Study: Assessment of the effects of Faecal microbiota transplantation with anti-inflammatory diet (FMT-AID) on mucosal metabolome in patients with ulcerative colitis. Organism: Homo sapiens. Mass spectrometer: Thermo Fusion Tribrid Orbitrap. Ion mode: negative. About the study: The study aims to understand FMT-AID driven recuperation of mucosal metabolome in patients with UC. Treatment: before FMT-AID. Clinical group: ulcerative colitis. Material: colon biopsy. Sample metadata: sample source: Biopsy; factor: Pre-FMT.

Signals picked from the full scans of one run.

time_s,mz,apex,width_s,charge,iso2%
226,412.1477,1.1e4,7,-,-
228,356.1213,9.9e4,9,1,-
228,406.0805,7.3e4,11,-,-
228,325.0726,5.7e4,9,-,-
228,342.1057,4.6e4,9,-,-
228,380.0827,3.3e4,9,-,-
228,615.3111,2.6e4,11,-,-
228,160.0615,2.3e4,11,-,-
228,544.2557,1.7e4,9,-,-
228,610.2960,1.5e4,9,-,-
228,772.3967,1.5e4,11,-,-
228,89.0153,1.3e4,46,-,-
228,102.9334,7.9e3,14,-,-
230,260.0236,7.9e4,25,-,-
230,304.1516,6.0e4,12,1,-
230,544.2376,4.8e4,11,1,-
230,486.2319,3.9e4,11,-,-
230,173.5395,3.5e4,16,-,-
230,201.1245,3.1e4,14,-,-
230,259.1302,2.8e4,14,-,-
230,486.2683,2.3e4,12,-,-
230,186.0771,2.1e4,39,-,-
230,128.9594,2.0e4,85,-,-
230,317.0994,1.9e4,12,-,-
230,453.0759,1.6e4,16,-,-
230,362.0509,8.6e3,21,-,-
232,174.0771,4.6e4,7,-,-
232,267.0984,2.9e4,12,-,-
232,196.9856,2.5e4,57,-,-
232,540.3519,1.6e4,11,-,-
232,195.9891,8.2e3,44,-,-
233,182.0458,1.2e5,9,-,-
233,318.1672,5.3e4,14,1,-
233,147.0661,3.4e4,14,-,-
233,568.3103,2.9e4,11,-,-
233,529.2742,1.6e4,9,-,-
233,416.2151,1.5e4,11,-,-
233,457.2054,1.2e4,9,-,-
233,345.1780,1.1e4,16,-,-
233,441.0919,1.1e4,14,-,-
235,326.0566,9.1e4,11,1,-
235,365.0410,8.7e4,11,1,-
235,135.0310,8.5e4,11,-,-
235,365.0505,7.8e4,11,1,-
235,313.0791,7.1e4,11,1,-
235,366.9988,6.2e4,11,-,-
235,619.1071,5.9e4,7,1,-
235,588.0659,5.2e4,7,-,-
235,571.1313,5.2e4,7,-,-
235,625.1240,4.8e4,9,1,-
235,357.1053,4.2e4,11,-,-
235,325.0323,4.1e4,12,-,-
235,825.2182,4.0e4,7,-,-
235,461.9786,3.3e4,12,-,-
235,343.0897,3.2e4,11,-,-
235,66.7682,2.7e4,11,-,-
235,387.0230,2.2e4,11,-,-
235,415.0043,2.2e4,12,-,-
235,352.0513,2.0e4,12,-,-
235,635.0798,1.9e4,7,-,-
235,468.1108,1.7e4,11,-,-
235,601.3318,1.7e4,9,-,-
235,66.7688,1.5e4,9,-,-
235,349.0553,1.3e4,7,-,-
235,331.0664,1.3e4,7,-,-
235,687.0946,1.2e4,7,-,-
235,618.1907,1.1e4,7,-,-
235,293.0703,1.0e4,7,-,-
235,173.0090,9.1e3,39,-,-
235,401.9670,8.6e3,9,-,-
235,383.0427,8.6e3,7,-,-
237,596.1710,1.2e5,7,1,-
237,572.1473,9.1e4,9,1,-
237,267.1210,8.3e4,12,1,-
237,385.0094,7.9e4,11,-,-
237,818.2469,7.8e4,7,-,-
237,267.0276,7.2e4,9,-,-
237,489.2316,6.9e4,9,1,-
237,318.0612,5.1e4,11,-,-
237,611.1820,5.0e4,5,-,-
237,345.0802,4.7e4,11,-,-
237,267.0847,4.6e4,9,1,85
237,283.0819,4.4e4,9,-,-
237,586.1422,4.2e4,7,-,-
237,173.5378,4.1e4,16,-,-
237,267.0869,2.5e4,9,-,-
237,380.0523,2.3e4,9,-,-
237,400.0203,1.9e4,7,-,-
237,640.1350,1.5e4,9,-,-
237,380.0609,1.5e4,11,-,-
237,351.0349,1.3e4,9,-,-
237,336.0583,1.2e4,9,-,-
237,381.0663,1.2e4,9,-,-
237,302.1359,1.1e4,36,-,-
237,525.1831,8.5e3,7,-,-
237,458.0987,8.4e3,7,-,-
239,181.0367,1.0e5,9,-,-
239,399.1159,8.6e4,7,-,-
239,91.0129,4.2e4,27,-,-
239,267.0805,3.4e4,12,1,65
239,237.0882,3.2e4,14,-,-
239,412.0426,3.2e4,11,-,-
239,427.0068,3.0e4,11,-,-
239,268.2392,2.2e4,9,-,-
239,265.9160,2.1e4,9,-,-
239,406.9914,2.1e4,12,-,-
239,317.0452,1.7e4,12,-,-
241,167.0032,1.1e5,9,-,-
241,403.0485,1.1e5,12,1,-
241,235.0824,8.5e4,11,-,-
241,465.0190,3.6e4,12,-,-
241,199.0224,3.1e4,11,-,-
241,87.0450,3.0e4,7,-,-
241,479.9835,2.9e4,12,-,-
241,418.0595,2.0e4,11,-,-
241,471.0360,1.9e4,7,-,-
241,540.3155,1.4e4,9,-,-
241,359.1573,1.2e4,25,-,-
241,643.3427,1.0e4,7,-,-
242,187.1088,2.7e4,9,-,-
242,557.2691,2.0e4,11,-,-
242,202.0722,2.0e4,16,-,-
242,251.1038,1.9e4,11,-,-
242,444.1374,1.9e4,14,-,-
242,210.0772,1.8e4,7,-,-
242,490.1430,1.5e4,14,-,-
242,454.1934,1.4e4,7,-,-
242,205.9327,1.0e4,18,-,-
242,251.9764,9.7e3,50,-,-
244,397.1731,9.0e4,7,-,-
244,441.1993,5.5e4,9,-,-
244,105.0192,1.6e4,50,-,-
244,245.1145,1.2e4,16,-,-
244,160.0073,1.1e4,11,-,-
244,456.5550,9.0e3,18,-,-
246,364.0393,6.8e4,14,-,-
246,373.1003,5.7e4,7,-,-
246,211.0725,3.4e4,7,-,-
246,218.0493,3.3e4,7,-,-
246,91.0013,3.3e4,9,-,-
246,351.1128,3.2e4,91,-,-
246,346.1621,1.6e4,7,-,-
246,203.9461,1.4e4,75,-,-
246,633.0871,1.3e4,45,-,-
246,212.9975,1.2e4,89,-,-
246,204.9667,9.1e3,48,-,-
246,237.9078,9.0e3,16,-,-
246,173.0079,8.9e3,16,-,-
246,286.9083,8.3e3,16,-,-
246,283.9135,8.1e3,12,-,-
246,115.0206,7.8e3,34,-,-
248,300.1203,1.3e5,9,1,-
248,495.1704,1.2e5,9,-,-
248,497.1140,9.4e4,7,1,-
248,275.0651,9.2e4,7,-,-
248,478.1801,8.6e4,9,-,-
248,266.0897,7.7e4,7,-,-
248,190.0509,7.4e4,7,-,-
248,215.1402,4.8e4,11,-,-
248,433.1707,4.6e4,7,-,-
248,197.0585,4.2e4,43,-,-
248,465.1031,3.4e4,7,-,-
248,164.9474,3.1e4,176,-,-
248,193.0618,2.4e4,11,-,-
248,491.1575,2.3e4,7,-,-
248,204.9425,2.3e4,121,-,-
248,408.1527,1.7e4,16,-,-
248,238.9969,1.4e4,20,-,-
248,343.1625,1.2e4,7,-,-
248,208.9346,9.6e3,18,-,-
248,280.9385,9.0e3,30,-,-
249,475.1320,1.2e5,9,1,-
249,315.0836,9.7e4,9,-,-
249,332.0738,3.0e4,7,-,-
249,316.0611,2.9e4,7,-,-
249,205.0354,2.4e4,85,-,-
249,307.8907,1.9e4,20,-,-
249,412.2568,1.5e4,7,-,-
249,137.0355,1.4e4,14,-,-
249,369.1305,1.2e4,16,-,-
249,213.0534,1.1e4,37,-,-
249,145.0618,1.1e4,64,-,-
249,204.9567,7.9e3,41,-,-
249,243.9470,7.9e3,16,-,-
251,320.0736,1.2e5,7,-,-
251,285.9087,1.1e5,21,-,-
251,293.0548,8.5e4,7,-,-
251,159.9390,7.6e4,135,-,-
251,310.9312,6.5e4,20,-,-
251,192.9288,5.2e4,21,-,-
251,231.0446,4.7e4,7,-,-
251,197.0139,4.3e4,7,-,-
251,303.9137,4.0e4,21,-,-
251,230.9560,3.8e4,71,-,-
251,591.1796,3.0e4,11,-,-
251,105.0170,2.2e4,23,-,-
251,295.0518,2.1e4,7,-,-
251,459.1847,1.8e4,7,-,-
251,295.0937,1.8e4,7,-,-
251,197.9024,1.3e4,16,-,-
251,325.8623,1.1e4,18,-,-
251,228.9603,1.1e4,98,-,-
251,163.9413,1.1e4,20,-,-
251,489.1839,1.0e4,7,-,-
251,226.9276,9.9e3,78,-,-
251,241.8922,9.2e3,14,-,-
251,322.8869,8.9e3,14,-,-
251,243.1352,8.8e3,14,-,-
253,90.9940,4.7e4,48,-,-
253,355.2353,4.3e4,9,-,-
253,304.9141,3.8e4,21,-,-
253,465.1742,3.7e4,11,-,-
253,351.1311,3.5e4,11,-,-
253,257.9137,2.8e4,21,-,-
253,298.0617,2.4e4,11,-,-
253,353.8961,2.4e4,20,-,-
253,378.9186,2.3e4,16,-,-
253,328.1152,2.2e4,7,-,-
253,309.1095,2.1e4,7,-,-
253,416.1790,2.0e4,7,-,-
253,222.9848,1.8e4,83,-,-
253,261.8511,1.8e4,20,-,-
253,260.9164,1.6e4,18,-,-
253,275.9187,1.4e4,20,-,-
253,101.9407,1.3e4,238,-,-
253,151.0226,1.2e4,85,-,-
253,375.8781,1.1e4,16,-,-
253,376.0864,1.1e4,77,-,-
253,182.9982,1.0e4,25,-,-
253,638.0736,9.5e3,11,-,-
255,457.2055,8.6e4,9,1,-
255,331.1625,7.2e4,11,-,-
255,335.8911,5.8e4,21,1,-
255,225.8974,2.7e4,23,-,-
255,211.0473,2.6e4,12,-,-
255,197.0316,2.3e4,11,-,-
255,372.9015,1.8e4,18,-,-
255,229.8743,1.6e4,18,-,-
255,272.9674,1.4e4,23,-,-
255,246.9680,1.4e4,46,-,-
255,258.9162,1.2e4,18,-,-
255,361.1730,1.0e4,21,-,-
255,440.8891,1.0e4,14,-,-
255,446.9060,9.6e3,14,-,-
255,194.9898,8.4e3,80,-,-
257,91.0133,4.5e4,7,-,-
257,161.9356,3.3e4,137,-,-
257,164.9569,3.2e4,84,-,-
257,433.1231,3.2e4,7,-,-
257,340.1516,2.8e4,9,-,-
257,256.9553,2.7e4,83,-,-
257,112.9990,2.5e4,53,-,-
257,371.9012,2.5e4,18,-,-
257,265.1195,2.0e4,9,-,-
257,438.1632,1.9e4,7,-,-
257,218.9824,1.7e4,221,-,-
257,289.8856,1.6e4,18,-,-
257,299.0539,1.5e4,50,-,-
257,174.0020,1.1e4,16,-,-
257,422.0932,1.1e4,21,-,-
257,328.0454,1.0e4,14,-,-
257,328.9039,1.0e4,14,-,-
257,306.9377,9.3e3,37,-,-
257,162.9334,9.0e3,27,-,-
257,143.9353,8.3e3,11,-,-
257,169.0506,8.2e3,36,-,-
258,214.0486,8.1e4,137,-,-
258,279.0988,7.5e4,9,-,-
258,157.0118,4.7e4,221,-,-
258,486.2208,4.6e4,7,-,-
258,455.2263,3.9e4,11,-,-
258,373.1731,1.6e4,16,-,-
258,332.1465,1.5e4,21,-,-
258,104.0207,1.4e4,21,-,-
258,251.1138,1.2e4,9,-,-
258,497.5689,1.0e4,30,-,-
258,232.9446,8.2e3,32,-,-
260,354.1057,7.1e4,13,1,-
260,430.2309,4.7e4,13,-,-
260,400.1113,3.0e4,25,-,-
260,558.3260,3.0e4,7,-,-
260,495.1849,2.6e4,9,-,-
260,329.1833,2.2e4,7,-,-
260,261.0534,1.5e4,25,-,-
260,417.1015,1.4e4,11,-,-
260,254.0705,1.2e4,45,-,-
262,245.1144,1.2e5,9,-,-
262,402.1996,1.1e5,9,-,-
262,129.0192,9.3e4,18,-,-
262,616.0914,6.2e4,7,1,-
262,351.0560,5.5e4,9,-,-
262,249.0492,3.7e4,9,-,-
262,430.0046,3.0e4,11,-,-
262,138.9874,2.7e4,87,-,-
262,188.0928,2.7e4,11,-,-
262,278.0522,2.7e4,7,-,-
262,404.9822,2.6e4,11,-,-
262,422.9873,2.3e4,11,-,-
262,393.1234,2.2e4,50,-,-
262,260.0599,2.1e4,7,-,-
262,479.1898,2.1e4,7,-,-
262,358.9768,2.0e4,11,-,-
262,213.1245,1.9e4,20,-,-
262,376.9818,1.7e4,11,-,-
262,85.0293,1.7e4,16,-,-
262,197.0680,1.7e4,11,-,-
262,159.0298,1.4e4,119,-,-
262,423.9878,1.2e4,7,-,-
262,187.0612,1.2e4,16,-,-
262,188.0564,1.1e4,18,-,-
262,360.1414,1.0e4,7,-,-
262,184.9930,9.1e3,25,-,-
262,111.0450,8.7e3,29,-,-
262,388.1840,8.6e3,7,-,-
264,362.0172,1.1e5,11,1,-
264,354.9998,9.5e4,11,1,-
264,300.0467,8.9e4,9,1,-
264,712.2207,8.7e4,7,-,-
264,144.0665,7.1e4,57,-,-
264,426.0689,6.7e4,11,2,-
264,201.1245,6.0e4,9,-,-
264,263.9971,5.5e4,7,-,-
264,431.0760,5.5e4,7,-,-
264,445.1200,4.7e4,7,-,-
264,312.0025,4.0e4,11,-,-
264,310.0022,3.6e4,11,-,-
264,542.0608,3.6e4,7,-,-
264,351.0053,3.3e4,7,-,-
264,220.0072,3.2e4,7,-,-
264,368.0341,3.1e4,7,-,-
264,246.9943,3.0e4,7,-,-
264,337.0445,2.9e4,45,-,-
264,147.0450,2.9e4,7,-,-
264,413.1033,2.7e4,7,-,-
264,274.1411,2.3e4,14,-,-
264,536.2114,2.3e4,7,-,-
264,318.0101,2.3e4,9,-,-
264,433.0715,2.2e4,7,-,-
264,481.0908,2.2e4,7,-,-
264,496.0553,2.2e4,7,-,-
264,215.1037,2.0e4,9,-,-
264,384.1526,1.9e4,9,-,-
264,89.0257,1.7e4,64,-,-
264,360.0715,1.6e4,18,-,-
264,173.0091,1.5e4,16,-,-
264,549.0786,1.5e4,7,-,-
264,238.1198,1.4e4,7,-,-
264,115.0035,1.2e4,27,-,-
264,353.0205,1.2e4,7,-,-
264,309.0048,1.1e4,7,-,-
264,136.8916,1.1e4,64,-,-
264,436.0217,1.0e4,7,-,-
264,497.9922,8.1e3,11,-,-
266,270.1462,3.5e4,9,-,-
266,316.1516,2.1e4,11,-,-
266,265.0044,2.1e4,9,-,-
266,314.1360,1.9e4,7,-,-
266,414.1996,1.7e4,7,-,-
266,173.0455,1.4e4,29,-,-
267,445.5801,1.2e5,9,2,-
267,190.0179,1.0e5,22,-,-
267,639.1187,9.1e4,9,-,-
267,609.1081,7.3e4,7,-,-
267,655.1138,5.5e4,7,-,-
267,418.1946,4.0e4,9,-,-
267,65.2362,3.8e4,7,-,-
267,399.1513,3.5e4,13,-,-
267,238.9129,2.4e4,87,-,-
267,296.1001,2.3e4,14,-,-
267,597.2643,2.1e4,7,-,-
267,696.2598,2.0e4,11,-,-
267,91.0140,1.1e4,16,-,-
267,103.0035,8.6e3,29,-,-
267,109.0293,8.4e3,20,-,-
269,195.0525,5.5e4,7,-,-
269,308.1141,4.9e4,7,-,-
269,460.2416,4.0e4,7,-,-
269,235.0725,3.4e4,7,-,-
269,312.1179,2.7e4,9,-,-
269,112.0402,2.5e4,30,-,-
269,487.2160,2.4e4,9,-,-
269,143.0712,1.4e4,252,-,-
269,162.9337,9.9e3,64,-,-
269,352.1147,9.5e3,37,-,-
269,265.0832,8.8e3,7,-,-
271,405.0360,7.7e4,7,-,-
271,422.0262,5.5e4,7,-,-
271,135.0450,4.6e4,11,-,-
271,225.0617,4.0e4,220,-,-
271,271.0825,3.4e4,9,-,-
271,285.1067,1.6e4,9,-,-
271,225.0770,1.2e4,7,-,-
271,116.9307,1.1e4,66,-,-
273,209.0569,3.4e4,7,-,-
273,462.2208,3.4e4,7,-,-
273,366.1309,3.2e4,7,-,-
273,388.0653,3.0e4,153,-,-
273,338.0996,2.6e4,11,-,-
273,659.1474,2.4e4,12,-,-
273,346.1621,1.7e4,11,-,-
